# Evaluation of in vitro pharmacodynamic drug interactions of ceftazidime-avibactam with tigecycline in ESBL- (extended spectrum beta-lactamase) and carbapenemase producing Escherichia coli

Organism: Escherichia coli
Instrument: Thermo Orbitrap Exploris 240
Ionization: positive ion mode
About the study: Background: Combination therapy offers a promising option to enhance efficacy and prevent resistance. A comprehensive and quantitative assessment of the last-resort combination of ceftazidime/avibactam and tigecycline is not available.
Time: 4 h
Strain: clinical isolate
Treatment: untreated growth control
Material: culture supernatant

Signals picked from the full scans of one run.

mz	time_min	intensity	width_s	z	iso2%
430.1927	10.47	5.1e5	11	1	-
168.0765	10.48	4.3e6	8	1	-
150.0583	10.48	3.5e6	8	-	-
384.1873	10.48	2.8e6	7	1	-
485.2347	10.48	7.1e5	16	-	-
227.1024	10.50	2.1e6	18	1	-
229.1292	10.50	1.9e6	8	1	-
244.1653	10.50	8.4e5	8	1	-
506.2238	10.50	6.1e5	7	1	-
150.0581	10.51	3.8e6	7	-	-
467.2606	10.51	1.3e6	7	1	-
293.1128	10.53	1.0e6	6	1	-
230.1496	10.53	9.7e5	8	1	-
275.1347	10.54	3.8e6	7	1	-
147.0762	10.54	2.7e6	7	1	-
186.1234	10.54	1.6e6	4	-	-
581.8134	10.54	1.1e6	12	2	-
346.1605	10.54	7.1e5	7	-	-
72.0806	10.56	3.9e6	4	-	-
237.0901	10.56	1.3e6	20	-	-
343.2335	10.56	1.2e6	21	1	-
520.2759	10.56	1.2e6	14	1	-
414.1979	10.56	1.1e6	10	1	-
511.3230	10.56	8.7e5	10	1	-
373.1713	10.56	4.9e5	7	-	-
359.2648	10.58	9.2e5	11	1	-
556.2716	10.58	7.9e5	12	1	-
458.2968	10.58	7.7e5	9	1	-
104.0704	10.59	3.2e6	7	-	-
562.2708	10.59	8.8e5	7	1	-
72.0806	10.61	4.2e6	4	-	-
150.0581	10.61	4.0e6	6	-	-
122.0795	10.61	9.7e5	7	-	-
118.0861	10.64	5.0e6	4	-	-
345.2240	10.64	1.6e6	11	1	-
358.1718	10.64	5.0e5	8	-	-
72.0806	10.65	4.0e6	7	-	-
322.1770	10.65	6.0e5	9	-	-
288.1347	10.65	5.8e5	15	-	-
378.7053	10.67	5.1e5	7	-	-
289.1999	10.68	4.5e6	24	1	6
323.1840	10.68	1.2e6	11	-	-
575.3977	10.68	1.1e6	9	1	-
72.0512	10.68	5.4e5	24	-	-
70.0638	10.70	1.4e6	11	-	-
86.0963	10.72	6.1e6	5	-	-
609.3820	10.72	8.1e5	7	1	-
288.2163	10.72	7.2e5	17	-	-
310.1843	10.72	7.1e5	14	-	-
288.2680	10.72	5.2e5	6	-	-
176.1027	10.73	3.6e6	5	1	-
272.1349	10.73	8.7e5	7	-	-
159.0762	10.75	3.4e6	7	1	-
288.2108	10.75	1.9e6	17	-	-
189.0868	10.75	1.2e6	7	-	-
362.1553	10.75	7.9e5	7	-	-
288.2194	10.75	6.4e5	11	-	-
90.0548	10.76	2.8e6	41	-	-
203.1500	10.76	2.0e6	11	1	-
120.0806	10.76	1.9e6	15	-	-
288.1879	10.76	8.2e5	11	-	-
612.2978	10.76	7.6e5	24	-	-
118.0861	10.78	5.4e6	31	-	-
150.0581	10.78	4.0e6	26	-	-
72.0806	10.78	4.0e6	15	-	-
603.3337	10.79	3.0e6	7	1	8
467.2607	10.79	7.8e5	7	-	-
376.1710	10.79	7.0e5	10	-	-
311.1235	10.79	5.3e5	6	-	-
519.3860	10.81	9.3e5	7	1	-
372.2366	10.81	8.8e5	10	-	-
282.1787	10.81	6.3e5	8	-	-
186.6221	10.81	5.9e5	9	-	-
274.1871	10.82	4.4e6	8	1	-
428.2611	10.82	1.8e6	8	-	-
403.2296	10.84	1.4e6	6	-	-
330.1768	10.86	1.9e6	7	1	-
414.1978	10.86	9.8e5	10	1	-
744.3509	10.86	7.2e5	7	1	-
562.2711	10.86	5.8e5	7	-	-
457.2400	10.87	4.9e6	6	1	3
346.1830	10.87	1.8e6	5	-	-
359.2398	10.87	8.9e5	6	-	-
290.2091	10.89	1.2e6	13	-	-
148.0547	10.89	1.1e6	3	1	-
290.1342	10.89	6.8e5	7	-	-
260.1237	10.89	5.1e5	7	-	-
343.1720	10.90	2.2e6	6	1	-
148.0563	10.90	2.1e6	9	1	-
288.1942	10.90	1.0e6	10	-	-
267.1007	10.92	4.9e6	6	1	4
218.1245	10.92	3.4e6	8	1	-
130.0514	10.92	2.2e6	6	1	-
375.2234	10.92	2.0e6	11	-	-
556.3192	10.92	1.5e6	8	1	-
148.0548	10.92	1.5e6	5	1	-
148.0843	10.92	1.1e6	8	-	-
85.0282	10.92	9.9e5	7	-	-
130.0528	10.92	9.6e5	6	-	-
495.0771	10.92	9.1e5	6	-	-
148.0523	10.92	7.7e5	4	-	-
288.1923	10.93	1.5e6	15	-	-
297.1076	10.93	1.1e6	6	-	-
130.0462	10.93	9.2e5	6	-	-
476.2820	10.95	1.6e6	6	1	-
153.0770	10.95	1.2e6	8	-	-
175.1187	10.95	5.2e5	22	-	-
149.0572	10.96	1.6e6	8	-	-
131.0336	10.96	1.4e6	8	-	-
451.2655	10.96	6.1e5	7	-	-
301.1502	10.96	5.0e5	6	-	-
295.1780	10.98	7.1e5	11	-	-
277.1544	10.98	6.7e5	6	-	-
243.1701	10.99	6.3e6	6	1	-
261.1937	10.99	3.8e6	4	-	-
129.1020	10.99	2.2e6	6	-	-
519.3858	10.99	1.5e6	5	-	-
299.0998	10.99	1.4e6	16	-	-
244.1289	10.99	1.3e6	5	-	-
84.0806	10.99	1.0e6	7	1	-
84.0800	10.99	9.7e5	6	1	-
502.2976	10.99	9.4e5	8	1	-
282.1785	10.99	8.8e5	5	-	-
65.0496	10.99	8.3e5	6	-	-
228.4163	10.99	5.9e5	13	-	-
361.7006	11.01	8.5e5	10	2	-
246.1810	11.03	8.9e5	6	-	-
177.0868	11.03	8.7e5	6	-	-
166.0860	11.04	6.5e6	33	-	-
528.3132	11.04	6.4e6	7	1	5
499.2981	11.04	5.4e6	7	1	3
376.1711	11.04	1.9e6	8	1	-
456.2085	11.04	1.3e6	12	1	-
748.3719	11.04	7.3e5	8	-	-
546.2397	11.04	7.0e5	7	-	-
257.1493	11.04	6.4e5	129	-	-
409.2442	11.06	6.4e6	7	1	-
72.0806	11.06	3.9e6	14	-	-
343.2336	11.06	2.2e6	27	1	-
488.3072	11.06	1.6e6	7	1	-
415.1932	11.06	1.5e6	6	1	-
440.2374	11.06	1.1e6	9	-	-
442.2291	11.06	6.9e5	7	1	-
201.0868	11.06	6.7e5	7	-	-
260.1603	11.07	2.2e6	7	1	-
610.2819	11.07	1.4e6	28	1	-
485.3076	11.07	1.3e6	7	1	-
514.2975	11.07	1.0e6	9	1	-
612.3453	11.07	1.0e6	9	1	-
203.1388	11.07	9.4e5	12	-	-
559.3805	11.07	6.3e5	9	1	-
737.3561	11.07	6.1e5	7	1	-
472.2870	11.07	4.9e5	7	-	-
331.2336	11.09	4.3e6	7	1	-
458.2969	11.09	2.4e6	7	1	-
568.2716	11.09	8.5e5	16	1	-
302.1706	11.10	3.9e6	9	1	-
618.3234	11.10	3.3e6	11	1	6
362.1554	11.10	1.2e6	7	1	-
584.2665	11.10	8.6e5	8	-	-
529.3337	11.10	6.9e5	12	1	-
189.0868	11.10	6.4e5	7	-	-
357.2241	11.10	5.5e5	7	-	-
319.1397	11.12	5.2e6	10	1	-
446.2427	11.12	2.0e6	9	1	11
343.1609	11.12	1.9e6	17	1	-
499.2505	11.12	1.5e6	8	1	-
354.1148	11.12	1.3e6	8	1	-
324.1185	11.12	9.9e5	9	1	-
543.2402	11.12	9.1e5	11	1	-
469.2764	11.12	6.8e5	7	1	-
412.1710	11.13	5.1e6	7	1	3
446.7350	11.13	3.7e6	11	2	-
219.0973	11.13	1.0e6	6	1	-
86.0963	11.15	6.5e6	53	-	-
190.1184	11.15	2.7e6	6	1	-
390.2113	11.15	1.7e6	11	1	-
389.2391	11.15	1.6e6	7	1	-
173.0918	11.15	5.8e5	8	-	-
423.2600	11.15	5.3e5	8	1	-
354.1768	11.16	8.8e5	7	1	-
473.2823	11.16	6.3e5	8	-	-
242.1861	11.18	1.8e6	10	1	-
288.1910	11.18	8.6e5	5	-	-
368.1466	11.18	5.8e5	10	-	-
231.0973	11.18	5.0e5	15	-	-
603.3338	11.20	1.8e6	9	1	-
260.2037	11.20	1.1e6	7	-	-
390.7132	11.20	6.7e5	10	2	-
519.3860	11.20	5.0e5	5	1	-
166.0860	11.21	6.1e6	6	-	-
260.1881	11.21	8.1e5	7	-	-
260.1893	11.21	7.2e5	4	-	-
289.1999	11.23	3.6e6	7	1	4
375.2235	11.23	3.3e6	7	1	-
274.2123	11.23	2.4e6	8	1	-
575.3979	11.23	6.2e5	6	1	-
690.4020	11.24	7.9e5	7	1	-
625.2934	11.24	5.6e5	14	-	-
376.1711	11.26	3.6e6	7	1	-
